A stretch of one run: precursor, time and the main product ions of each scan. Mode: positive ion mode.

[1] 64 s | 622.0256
         m/z       height
    266.9400          137
    292.9211          111
    294.9406          103
    317.9858           99
    342.8684           79
    344.9790           92
    345.1925          140
    351.9577           82
    384.9932          122
    397.0012           75
    400.9196           74
    421.9818          170
    445.9169          100
    446.0042           99
    477.9836          280
    478.9662           92
    482.8598           78
    510.7180           90
    539.9961          205
    540.0372          116
    585.9883           90
    622.0303          999

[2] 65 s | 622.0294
         m/z       height
    253.9780           76
    268.9890           99
    343.0107           57
    351.9659           86
    396.1390          126
    413.9708           44
    467.0049           46
    468.8873          148
    477.9875           80
    478.9741           53
    480.8557           52
    485.8925           78
    496.0072           60
    496.9509           71
    497.1225           78
    498.9629           96
    528.8039           45
    539.9994          119
    558.0239          105
    563.9271           36
    605.1277           76
    622.0308          999

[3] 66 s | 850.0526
         m/z       height
    223.1262           82
    253.9975          258
    293.2042          107
    328.9704          172
    340.9384          119
    357.9160          189
    531.3297          135
    537.9778          123
    541.4929          107
    572.7784          160
    578.8682          113
    596.6659          152
    608.8191          139
    613.0718          101
    629.8514          146
    636.9814           92
    732.6156          148
    737.9148          166
    742.6573          119
    807.9978          999
    809.9877           92
    850.0483           94

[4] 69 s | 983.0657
         m/z       height
    168.0369          105
    282.7671           67
    292.2198           75
    337.0939          110
    414.7903          124
    496.8981           90
    602.8885           97
    627.4562           72
    659.7712          121
    662.4664           87
    689.8407           95
    702.0453           86
    771.7919           92
    798.7111           69
    812.8707           60
    829.9843           69
    871.4479           76
    873.6155          110
    910.7976           67
    922.0050          999
    923.0472           77
    980.0299           69

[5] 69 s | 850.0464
         m/z       height
    237.1078           97
    411.9460          101
    466.9802          152
    536.9537           92
    540.7944          103
    548.6770          101
    559.0672          106
    568.7795          142
    576.9701          116
    590.7197           80
    592.4920          129
    592.9709           86
    597.8434          130
    619.8729          142
    661.0010          142
    681.2027          115
    694.0045          139
    729.7653           84
    807.9353           81
    808.0017          999
    808.1017          109
    809.0117          201

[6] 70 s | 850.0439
         m/z       height
    249.1540          120
    510.8938           75
    556.8932           81
    560.9560           86
    588.7733           78
    596.8521           86
    635.8304           76
    657.6344          120
    671.8071           67
    685.5014           68
    686.4791           71
    693.9957           99
    696.9713           84
    756.8219           84
    767.9928           65
    777.8784          122
    791.0897           80
    807.9989          999
    808.9918          114
    809.0255          127
    809.9980           72
    826.6784           84

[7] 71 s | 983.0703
         m/z       height
    327.9673          150
    351.1873           82
    535.8913          130
    646.8608           82
    649.6180           40
    702.0526           51
    722.8805           77
    734.1976          110
    737.0073          121
    760.8018          104
    775.6487          112
    808.5693           65
    922.0179          999
    922.2575          192
    923.0359          378
    923.9895           43
    941.2577          127

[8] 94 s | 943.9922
         m/z       height
    321.0361           52
    395.4756           95
    403.9449          117
    456.7779           93
    505.8004           56
    536.7510           58
    547.1915           55
    635.8915           63
    642.7026          105
    672.1922           44
    685.0010           78
    705.1376          108
    719.0784           90
    720.4340           65
    732.0174           69
    737.7870           69
    780.3871           95
    803.6094           93
    806.6282           62
    832.7375           46
    863.1476           81
    943.9929          999

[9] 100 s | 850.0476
         m/z       height
    417.1409           79
    460.1003           65
    494.7126           75
    513.8636          113
    535.9969          113
    536.9604           69
    568.1199          124
    588.7151           68
    628.3836          101
    630.4065          171
    632.8812           60
    633.8383          104
    648.9089           75
    654.6763           91
    675.9642           79
    723.7432          131
    808.0017          999
    809.0320          104
    809.2802          110

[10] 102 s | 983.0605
         m/z       height
    410.8232          129
    679.9034           46
    691.8898           58
    706.8234          114
    710.7271          126
    741.7054           80
    743.2941          138
    751.6758           58
    758.9648          104
    767.7394           66
    777.0881           63
    788.7601           83
    801.9806           66
    803.0275          111
    807.1557           54
    825.9322           75
    834.7207           87
    846.7451           65
    870.8484           83
    898.6465           83
    922.0040          999
    923.0192           92

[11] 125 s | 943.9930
         m/z       height
    299.9781           55
    538.5659           83
    542.3867          116
    548.9009           93
    560.7571          116
    586.7528           98
    589.9100           98
    615.6757           69
    624.7160           74
    628.6531           64
    638.7908          105
    645.8542           55
    679.8082           57
    694.9191           91
    725.8792           65
    796.8086          119
    797.0236           96
    840.8535           67
    843.8239           55
    853.9269           98
    932.5969           62
    943.9962          999

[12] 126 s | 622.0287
         m/z       height
    307.1306          105
    318.9811           65
    336.9287           79
    351.9560           74
    389.1168           96
    395.8296           79
    414.1351           81
    416.8200           63
    455.9784           32
    462.8054           54
    477.9950           61
    481.2055           79
    518.8577           96
    540.0081           93
    540.0469           46
    541.0112           84
    558.0359          110
    559.0355           55
    622.0297          999

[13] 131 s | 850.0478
         m/z       height
    232.0621          143
    344.9542           81
    392.9796          115
    406.8781          120
    458.7956          151
    482.9454          127
    532.8085           81
    541.0917           71
    578.8632           64
    593.5385           42
    625.6846           79
    700.8010           51
    700.8676           61
    704.0388           82
    730.0080          107
    808.0002          999
    808.9975          107
    810.0117          132

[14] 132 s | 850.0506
         m/z       height
    229.0479          123
    287.1571          144
    300.1504          141
    305.9551           94
    333.2821           77
    410.8939           93
    456.0300           67
    495.0548           82
    498.9194           99
    499.9492           94
    552.9099           90
    569.9062          156
    603.7130           82
    630.6943           89
    674.6218          104
    704.5670           78
    723.0427           81
    788.0716          105
    807.9259           75
    807.9958          999
    817.6221           79
    850.0433          107

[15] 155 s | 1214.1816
         m/z       height
    291.1584          270
    292.1533           59
    293.1723          999
    294.1770          187
    445.2279           68
    453.1499           71
    644.6772           33
    734.8442           87
    752.0144           45
    852.4669           54
    908.8342          108
    943.9846          237
    944.9882           86
    958.7877          111
    977.3268           92
   1124.0577           70
   1141.3595           64
   1150.8129           44

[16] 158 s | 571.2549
         m/z       height
    213.1205           50
    226.0241           66
    241.0205           49
    270.9594           52
    293.1730          472
    294.1776           68
    295.1782           39
    301.0716          999
    302.0768          194
    303.0737           36
    309.0078           37
    317.0316           31
    321.0160           34
    351.0587           73
    364.9418           32
    372.8748           43
    401.0771           36
    465.9930           38
    468.0735           37
    474.8890           38
    498.0240           42
    498.1162           35

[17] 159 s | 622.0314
         m/z       height
    212.1247          119
    255.0132           84
    282.1106           81
    319.2063           99
    332.9476          110
    350.9845          121
    364.0503           76
    399.0641           85
    411.1418           71
    413.9793           89
    419.9325          123
    423.0465          140
    450.0109           76
    471.2121          114
    477.9884          190
    479.0122          124
    483.2813           84
    491.0623           93
    539.9998          168
    540.0733           79
    558.0075           93
    622.0305          999

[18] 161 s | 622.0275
         m/z       height
    270.9750          137
    276.9908          114
    293.1681          160
    332.1880          214
    343.0737          149
    349.1714          139
    371.0752          132
    401.0424          193
    413.9771          124
    424.9748          149
    446.9539          198
    463.0251          133
    476.0010          126
    477.9827          126
    478.2116          170
    483.9900          135
    496.7414          143
    504.7886          164
    512.9672          114
    535.2192          103
    540.0052          313
    622.0260          999

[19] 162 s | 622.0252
         m/z       height
    183.0901           93
    201.1212          185
    229.1472          114
    269.9668          157
    300.0118          125
    331.0098          186
    350.9975           98
    372.9472           73
    376.4504           83
    385.2746           77
    393.9788          184
    411.0725          128
    416.9516           87
    417.8998           89
    425.9458          105
    431.0147          141
    450.8982           98
    476.0220          137
    480.4301           96
    540.0107          434
    584.2702          128
    622.0269          999

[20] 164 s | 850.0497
         m/z       height
    175.0343          146
    288.9572          142
    323.1156          109
    401.0833          220
    401.1379          170
    436.0866          105
    518.0604          135
    538.0509          166
    540.8271          131
    552.6205          174
    599.0089          183
    620.8077          158
    633.0371          160
    636.8366          117
    647.1127          142
    652.9708          158
    658.8755          133
    666.8515          158
    696.8271          195
    807.9998          999
    809.0435          111
    812.0770          156

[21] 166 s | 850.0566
         m/z       height
    251.1342          192
    412.9415          131
    520.9921          117
    538.3658          136
    552.0341          109
    559.5455          221
    570.0503          139
    599.5240          146
    609.9109           95
    610.9667          146
    611.8307           93
    619.8298           99
    636.8227          194
    638.3851          143
    650.8739          117
    712.1385           93
    715.8193          141
    725.8978          148
    736.8490          114
    808.0014          999
    808.9993          150
    809.2775           93

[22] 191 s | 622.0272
         m/z       height
    208.0932           77
    213.1344           63
    224.9704           88
    249.1210           89
    269.0337           72
    355.0670           80
    358.9229           55
    390.9252          104
    393.9818          105
    399.0414           79
    417.0409          103
    482.1404          103
    518.9980           71
    521.7037           87
    525.9861           54
    540.0076          191
    542.0157           60
    553.8484           81
    558.0052          110
    559.1773           92
    584.9212           75
    622.0289          999

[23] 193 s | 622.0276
         m/z       height
    243.1263           98
    270.9485          103
    288.8365          201
    293.2023          114
    295.1516          119
    311.1925          132
    338.1400          134
    383.9931          157
    393.9792          110
    413.9890          118
    452.1620          106
    460.0767          113
    464.7410          113
    496.0213           93
    506.4739          101
    508.9141          136
    510.1228          108
    526.9440          134
    540.0038          435
    541.0084          155
    619.3481          108
    622.0325          999

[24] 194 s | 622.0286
         m/z       height
    247.1081          109
    303.0101           71
    311.0336           95
    316.1433          104
    328.9591           69
    334.0369          100
    358.1093           80
    370.0679           67
    376.0944           89
    383.4109          128
    440.0650           72
    440.9666           83
    454.9182           91
    456.0549           75
    457.9891           76
    477.9822           69
    488.1202           63
    520.1120           97
    540.0023          138
    540.9754           68
    619.2976          103
    622.0261          999

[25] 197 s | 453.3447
         m/z       height
    182.1539          174
    200.1455          162
    209.1637          999
    210.1561          445
    211.1513          160
    227.1724          136
    227.1937          159
    234.8781          153
    241.0686          107
    253.0760          132
    261.0252          147
    296.1689          153
    314.9148          138
    326.2905          598
    333.0980          122
    335.2480          139
    336.1801          109
    336.2234          344
    336.8913          124
    435.3372          407
    436.3474          147
    451.2570          172

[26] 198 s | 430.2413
         m/z       height
    212.0915          112
    213.0728          163
    215.0358          109
    216.1200          999
    217.1239          231
    225.0913          153
    242.1369          154
    243.1305          132
    250.9449          131
    251.1050          156
    266.0323          200
    275.9911           93
    280.0197          100
    291.9199          109
    296.1968          149
    311.1497          117
    312.8797          204
    317.0747          132
    327.2230          100
    346.9018           92
    378.2133          127
    381.1758           88

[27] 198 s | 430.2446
         m/z       height
    171.0900          111
    205.1231           88
    212.9649          166
    216.1224          999
    221.0920           83
    227.0314           92
    242.1405          177
    244.8604           95
    258.0326          138
    260.9799           88
    267.9966          181
    273.0757          101
    288.9425           75
    294.9117          106
    310.0388          148
    328.1237          120
    335.9881          108
    343.8947           98
    345.1991          135
    349.0851          111
    409.1939          106
    428.0290           97

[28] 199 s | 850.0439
         m/z       height
    182.1280          164
    339.1959          116
    348.0441           96
    350.1277          102
    452.1317          114
    530.1642          119
    552.9861           85
    553.5433          141
    560.0151          102
    583.9527          164
    621.8463           98
    652.8552          167
    654.7985          102
    664.9162          114
    666.0305           91
    692.8906          141
    694.0157          100
    729.4487          112
    752.0056           98
    807.9985          999
    808.9995          192
    847.4189          107

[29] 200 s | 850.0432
         m/z       height
    329.0168          150
    355.9028          139
    429.9953          121
    453.9177          130
    483.8705          147
    527.7996          121
    585.0948          110
    585.9008          159
    596.3419          132
    598.4073          137
    600.7374          140
    632.1505          115
    634.1437          111
    651.6910          115
    665.9716          139
    672.6962          200
    696.0016          144
    731.6602          128
    802.2524          149
    808.0012          999
    809.0062          245
    810.0294          135

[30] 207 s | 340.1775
         m/z       height
    198.9205          860
    219.0194          712
    230.1413          669
    234.9786          669
    243.0741          843
    245.1523          999
    267.1736          782
    320.1962          852

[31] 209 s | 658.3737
         m/z       height
    183.9183          402
    253.0976          195
    287.1134          320
    319.0671          182
    324.8696          254
    330.1742          179
    341.9652          355
    364.9524          295
    390.0666          267
    393.0422          232
    396.8926          270
    399.0820          324
    430.0930          257
    453.0349          251
    477.0789          188
    500.7260          273
    501.6538          217
    513.0598          346
    573.2039          217
    575.2067          195
    654.0089          176
    658.3680          999

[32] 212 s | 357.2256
         m/z       height
    184.1737          287
    191.0199          204
    202.1034          267
    207.1743          237
    209.1407          336
    216.1244          999
    219.0629          277
    240.1122          406
    245.0662          168
    278.9694          165
    279.1366          313
    287.0486          181
    287.1555          313
    295.8654          168
    323.2226          185
    337.1676          333
    337.2463          214
    341.2325          221
    342.0449          264
    342.2468          267
    354.1624          244
    357.2299          198

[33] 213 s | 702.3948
         m/z       height
    233.0403          130
    243.0186          131
    264.0333          118
    297.1000          125
    298.1432          100
    331.1796          110
    392.7904          164
    459.0070           91
    478.6793          118
    487.0151          128
    512.8289           97
    520.8144          101
    524.2234          100
    531.2513           89
    536.2150          155
    540.0660          118
    541.0232          110
    567.6203          119
    606.9216          112
    636.7048           91
    665.0093          109
    702.3920          999

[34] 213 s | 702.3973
         m/z       height
    182.0177          502
    307.1648          319
    308.1161          421
    328.1459          324
    372.7992          401
    398.9487          294
    399.8458          314
    408.1683          355
    411.9942          380
    413.9844          390
    418.4196          365
    470.8493          289
    475.6805          340
    497.4064          314
    504.1882          304
    526.2371          309
    529.8080          304
    537.6368          436
    641.7510          335
    667.3513          330
    684.1564          385
    702.3986          999

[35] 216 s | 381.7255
         m/z       height
    183.1500          999
    208.9751          191
    221.0761          191
    254.9968          318
    262.1426          286
    284.1372          200
    304.9877          244
    320.1175          129
    322.1347          160
    337.0845           89
    343.0655          135
    361.0958          211
    364.0978           98

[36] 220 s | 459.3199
         m/z       height
    205.1292           82
    238.0371           38
    256.9123           51
    277.0982           72
    277.1752          999
    277.7293           35
    278.1822          112
    279.1816          141
    282.8773           48
    295.1609           68
    314.8473           64
    330.0687           49
    344.0106           48
    351.2492           70
    360.0202           43
    361.1931           39
    367.1729           45
    429.8768           52

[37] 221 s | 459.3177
         m/z       height
    181.0580           68
    191.0697           80
    205.1327          155
    213.1222           75
    236.0354           99
    242.1174          169
    248.1331          117
    249.0629           84
    249.1456          128
    275.1569           79
    277.0956          188
    277.1757          999
    280.0027          105
    289.0993           73
    294.0884           80
    317.1301           74
    322.2149           70
    324.9249          123
    353.2177          110
    366.1361          111
    396.1468           78
    428.7283           86

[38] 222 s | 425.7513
         m/z       height
    166.0562          412
    207.0576          999
    211.0489          509
    221.1320          660
    229.0018          777
    234.1126          542
    240.1145          738
    251.0580          555
    259.1291          529
    260.9348          810
    261.1278          464
    263.1065          522
    274.9878          712
    282.1296          529
    293.1698          581
    295.1067          594
    302.1324          732
    331.0500          392
    331.1753          379
    366.1557          503
    405.2007          529

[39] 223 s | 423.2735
         m/z       height
    213.9170          939
    215.1359          577
    231.0385          429
    233.0647          999
    237.7951          275
    240.1993          469
    244.9865          697
    250.9259          483
    261.1776          322
    266.9437          396
    274.9610          537
    303.1114          650
    318.9408          449
    321.1205          422
    334.0009          329
    352.1958          811
    360.1871          697
    369.9442          704
    388.9504          738
    402.2725          496
    403.2136          784
    405.3037          442

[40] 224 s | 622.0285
         m/z       height
    192.1055          149
    218.9016          196
    265.0540          171
    288.9543          142
    326.8631          144
    338.0306          180
    397.9754          144
    408.9297          151
    415.9805          128
    420.0309          185
    422.8782          128
    452.9935          142
    456.8840          149
    469.8641          135
    475.4075          120
    478.0090          137
    524.8374          124
    539.9971          156
    558.0430          158
    585.2826          151
    613.2192          135
    622.0212          999

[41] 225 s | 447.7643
         m/z       height
    217.0560          469
    221.1374          850
    240.1181          924
    251.1047          612
    259.9636          625
    262.9043          469
    262.9657          483
    268.0903          720
    288.9918          564
    292.8932          455
    328.1984          551
    330.0611          537
    332.9259          523
    339.1816          503
    348.0885          775
    362.9192          469
    375.2015          455
    383.0186          673
    395.1867          523
    411.1647          455
    423.0314          517
    425.7282          999

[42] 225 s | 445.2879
         m/z       height
    177.1147          723
    207.2117          999
    218.0943          844
    233.0657          655
    251.9899          879
    271.2148          698
    274.0754          620
    278.9710          913
    284.1490          930
    284.1940          766
    286.9900          836
    304.1393          758
    309.1905          655
    313.1526          749
    340.1023          973
    344.9763          663
    367.0635          749
    380.2324          801
    391.1878          706
    401.2008          620
    402.2195          646
    425.2366          689

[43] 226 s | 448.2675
         m/z       height
    199.1235          582
    221.1399          573
    227.1065          999
    239.0105          842
    243.0123          695
    292.8953          599
    309.0652          921
    311.8341          460
    312.9488          634
    315.1572          651
    338.2093          695
    351.1448          452
    365.2508          512
    403.2131          512
    420.2321          721
    425.2295          799
    431.1041          478
    444.6840          556
    445.2545          478
    446.5352          747

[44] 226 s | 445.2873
         m/z       height
    198.1159          477
    224.0944          447
    240.1577          331
    241.0151          389
    245.0048          323
    246.9879          469
    268.9431          530
    284.0880          999
    285.0947          424
    294.9208          451
    307.0968          345
    308.8245          314
    314.2148          358
    326.2222          416
    326.2874          385
    328.2029          287
    331.1745          809
    332.9765          310
    361.1592          296
    370.2249          376
    394.0100          305
    443.2457          340

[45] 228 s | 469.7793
         m/z       height
    206.9778          500
    216.8704          482
    218.1020          440
    221.1344          660
    228.1059          416
    255.9877          999
    260.9304          464
    261.1333          529
    284.1440          553
    289.0992          375
    296.0291          392
    297.0312          482
    305.0368          422
    316.9453          434
    323.9911          392
    328.9578          553
    345.0983          392
    349.2321          386
    397.1822          785
    406.1921          398
    469.7754          921

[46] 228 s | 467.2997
         m/z       height
    200.1059          562
    209.1165          515
    222.0351          570
    248.0867          554
    286.0531          812
    295.2016          515
    299.1417          890
    301.0615          515
    304.8989          578
    327.2282          773
    334.1021          601
    337.2026          734
    341.0442          601
    358.0608          585
    375.2241          601
    384.9919          531
    403.1522          656
    408.9170          671
    409.2220          671
    431.0263          539
    443.0368          500
    463.2431          999

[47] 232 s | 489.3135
         m/z       height
    195.1212          678
    260.9812          660
    275.0744          617
    275.9536          791
    277.0897          556
    303.1262          695
    305.1359          565
    309.1096          747
    320.0396          930
    348.2139          582
    359.1279          660
    371.0839          652
    389.0435          591
    392.8737          999
    394.1942          808
    410.9610          730
    425.0088          547
    430.3433          808
    433.1800          869
    441.2562          530
    444.0970          556
    463.2429          834

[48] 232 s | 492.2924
         m/z       height
    202.1037          683
    207.0614          674
    209.0274          572
    222.1367          615
    235.1187          572
    284.1349          837
    331.1753          999
    332.9439          640
    340.9752          572
    349.2228          837
    367.0208          521
    378.9425          606
    389.0287          572
    391.0349          615
    406.1059          640
    409.1783          606
    438.8688          751
    454.8508          615
    469.2458          939

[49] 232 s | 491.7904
         m/z       height
    188.0991          933
    215.1413          492
    233.0731          536
    256.9766          492
    259.0200          918
    260.9487          654
    276.0048          536
    283.0777          705
    287.1477          514
    298.9906          918
    321.7372          999
    342.2080          558
    362.0588          881
    362.9819          690
    388.2022          603
    419.2206          764
    420.2420          595
    433.0968          565
    458.1353          558
    463.2406          521
    481.2513          581
    482.2497          588

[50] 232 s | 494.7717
         m/z       height
    177.1124          131
    226.1553          128
    263.0845          132
    277.1543           97
    278.0325           98
    294.1520          103
    304.1445           94
    328.9636           98
    331.9795          105
    343.0597          127
    356.9292          106
    358.7975          108
    359.9226          106
    362.0868          148
    377.2495           90
    420.8893          154
    424.4791          131
    460.8069           97
    470.8125          101
    491.7571          309
    492.2666          204
    494.7728          999

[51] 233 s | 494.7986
         m/z       height
    192.1015          711
    216.0500          749
    263.0643          672
    268.1355          653
    268.9690          615
    294.1166          663
    305.0995          596
    305.1948          586
    334.7537          519
    350.9645          912
    363.3940          941
    380.0795          999
    394.9607          778
    421.0518          663
    427.0454          615
    429.1396          490
    436.8379          999
    456.1416          701
    474.9347          634
    476.2361          845
    491.7697          951
    492.2767          788

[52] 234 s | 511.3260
         m/z       height
    177.1149          953
    207.0550          635
    213.0983          697
    217.1065          511
    258.1486          503
    260.8966          527
    261.0647          519
    325.2899          581
    346.9871          612
    349.1842          751
    385.0378          619
    387.4686          999
    388.1796          550
    403.1164          565
    407.0422          534
    409.1812          759
    421.1662          612
    422.2112          558
    435.2242          697
    479.2468          581
    491.2680          643
    497.2401          519

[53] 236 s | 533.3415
         m/z       height
    166.0888          641
    168.1052          999
    196.1228          593
    214.0466          579
    219.1082          902
    238.1217          779
    264.0435          455
    266.0772          544
    277.1858          620
    283.1796          572
    287.1201          462
    299.0533          427
    333.2065          723
    347.1014          496
    349.3814          840
    356.9996          517
    374.1756          448
    383.9348          482
    412.9741          475
    448.2544          482
    450.2629          503
    455.2137          482

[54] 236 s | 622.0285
         m/z       height
    303.1079           62
    309.1422           80
    312.9140          124
    313.2820           91
    325.0010           70
    333.9487           61
    342.8046           74
    348.9856           70
    350.9049           87
    356.8122           73
    383.1108           73
    405.0801           64
    423.3407           70
    438.3672           92
    474.1444           73
    476.5738           85
    480.0465           71
    509.2638           65
    538.2864           86
    540.0219          195
    606.8207           93
    622.0311          999

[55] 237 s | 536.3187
         m/z       height
    177.1140          850
    188.1000          999
    216.1028          566
    217.1018          513
    239.0290          385
    261.1291          427
    265.1548          395
    287.1346          379
    295.0985          534
    305.1461          486
    330.1205          454
    348.0689          620
    351.0464          481
    366.9256          470
    384.9466          748
    400.2616          502
    405.0545          443
    422.1830          615
    463.2406          492
    469.2552          395
    513.2705          973
    524.2803          385

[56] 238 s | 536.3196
         m/z       height
    223.0585          737
    225.0476          884
    262.1235          999
    294.1279          590
    294.9482          614
    312.1199          565
    323.9447          975
    353.0158          811
    361.3777          590
    388.3787          581
    400.3626          492
    427.2260          533
    427.8615          753
    440.1463          540
    463.2554          516
    467.1197          918
    479.2480          475
    490.1402          557
    500.8766          508
    507.2685          475
    513.2697          549
    523.2544          557

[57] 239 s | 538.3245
         m/z       height
    177.1112          543
    232.9798          401
    236.0523          369
    245.0963          360
    255.9333          401
    263.0934          360
    271.0042          379
    303.1523          342
    306.1472          392
    309.9684          616
    358.1171          460
    376.9600          333
    394.7949          538
    399.0917          406
    400.8835          406
    416.8867          484
    424.1379          520
    455.1914          360
    481.9501          442
    535.2915          538
    535.7872          999
    536.3431          369

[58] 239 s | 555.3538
         m/z       height
    177.1122          999
    192.0668          431
    195.1284          418
    223.1624          307
    257.9246          401
    273.1437          303
    304.9799          295
    312.9008          316
    331.1729          320
    383.1164          393
    389.1324          427
    390.9031          423
    391.1907          807
    408.9132          307
    430.0506          406
    435.2114          303
    436.9819          376
    507.2845          350
    514.7661          350
    521.0666          384
    525.2829          333
    553.2916          384

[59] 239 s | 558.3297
         m/z       height
    188.1022          999
    205.1385          525
    262.1212          543
    293.0782          518
    305.1571          549
    310.9711          618
    362.9564          606
    368.0127          606
    387.9760          574
    392.1956          518
    393.2130          818
    406.9006          556
    436.9164          587
    440.8663          656
    446.5205          631
    448.9715          612
    466.8330          525
    482.8746          812
    486.2135          537
    508.9936          525
    525.1311          543
    525.2983          606

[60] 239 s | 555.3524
         m/z       height
    166.0904          881
    177.1293          579
    222.1342          688
    243.1396          697
    275.9518          898
    332.1724          672
    347.1546          621
    349.1909          672
    359.0183          831
    361.1118          579
    385.9442          638
    403.9728          613
    404.9503          991
    441.2928          596
    457.1193          613
    462.9119          638
    470.9708          613
    472.2509          638
    476.7508          604
    479.9957          596
    520.9626          596
    551.3120          999

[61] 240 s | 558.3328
         m/z       height
    177.1162          699
    201.1171          612
    235.1113          518
    294.9566          487
    311.0588          743
    315.1530          500
    337.1053          999
    353.2162          587
    364.0387          668
    369.2288          468
    375.2031          418
    380.7021          493
    400.0774          450
    408.9016          612
    410.9152          487
    417.8790          587
    428.0125          631
    476.9449          468
    484.5829          587
    509.1976          605
    523.2599          624
    535.2877          668

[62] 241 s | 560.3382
         m/z       height
    166.0877          648
    200.0959          482
    216.0875          571
    245.9090          517
    287.0788          381
    289.2016          339
    291.0594          410
    297.0921          357
    302.9197          553
    315.1773          624
    352.1507          476
    359.1729          553
    387.2289          387
    428.1681          583
    433.1959          327
    446.3849          416
    508.2950          916
    520.6877          523
    524.2699          392
    535.1529          339
    557.2914          458
    557.7977          999

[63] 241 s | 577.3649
         m/z       height
    199.0928          739
    210.1191          551
    221.1476          999
    309.1868          700
    323.8707          558
    326.9074          597
    329.9559          435
    341.0298          597
    386.9222          551
    393.2206          545
    414.1934          435
    435.2242          435
    439.1847          467
    451.9474          428
    472.8037          564
    487.2804          584
    501.9080          480
    502.9965          428
    520.0634          435
    525.2858          506
    551.3140          519
    560.2805          448

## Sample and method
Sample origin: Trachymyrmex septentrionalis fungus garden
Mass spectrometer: maXis
Extract: dichloromethane/methanol
Method: C18 reversed phase, ESI, maXis Q-TOF
Material: fungus garden
Title: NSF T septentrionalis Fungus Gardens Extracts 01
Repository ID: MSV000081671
